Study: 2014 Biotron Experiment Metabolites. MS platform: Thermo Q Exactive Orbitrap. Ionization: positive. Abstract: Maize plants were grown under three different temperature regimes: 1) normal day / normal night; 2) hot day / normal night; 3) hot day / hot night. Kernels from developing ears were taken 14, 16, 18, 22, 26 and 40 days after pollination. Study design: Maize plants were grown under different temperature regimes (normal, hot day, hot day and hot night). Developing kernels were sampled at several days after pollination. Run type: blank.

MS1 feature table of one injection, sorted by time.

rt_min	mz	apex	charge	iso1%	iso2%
0.57	191.9721	4.8e4	-	-	-
0.57	128.0346	4.5e4	-	-	-
0.58	136.9715	9.5e4	-	-	-
0.58	145.1224	5.7e4	-	-	-
0.58	142.9665	5.6e4	-	-	-
0.58	141.0717	5.0e4	-	-	-
0.58	233.0107	4.5e4	-	-	-
0.58	175.9644	4.7e4	-	-	-
0.59	163.0027	6.9e4	-	-	-
0.59	194.9917	5.6e4	-	-	-
0.59	183.9853	1.9e5	-	-	-
0.59	100.0763	4.7e4	-	-	-
0.59	102.0345	4.7e4	-	-	-
0.60	202.9709	5.1e4	-	-	-
0.60	131.9302	4.1e4	-	-	-
0.60	188.9597	3.6e4	-	-	-
0.61	174.9885	5.4e4	-	-	-
0.61	202.9961	4.8e4	-	-	-
0.61	131.0456	3.7e4	-	-	-
0.61	138.9541	6.2e4	-	-	-
0.61	149.9795	5.7e4	-	-	-
0.61	175.0903	5.4e4	-	-	-
0.61	167.9719	4.8e4	-	-	-
0.62	190.9630	1.4e5	-	-	-
0.62	174.0875	1.3e5	-	-	-
0.62	173.0303	7.0e4	-	-	-
0.62	152.9472	5.2e4	-	-	-
0.62	391.2842	4.6e4	-	-	-
0.62	183.1019	4.4e4	-	-	-
0.62	183.9591	4.2e4	-	-	-
0.63	142.9561	7.7e4	-	-	-
0.63	147.0312	5.6e4	-	-	-
0.63	114.0303	5.3e4	-	-	-
0.63	118.9690	4.4e4	-	-	-
0.64	118.9396	1.6e5	-	-	-
0.64	156.9781	5.2e4	-	-	-
0.64	155.9644	5.1e4	-	-	-
0.64	147.9389	4.9e4	-	-	-
0.64	143.1545	4.4e4	-	-	-
0.64	137.0597	4.0e4	-	-	-
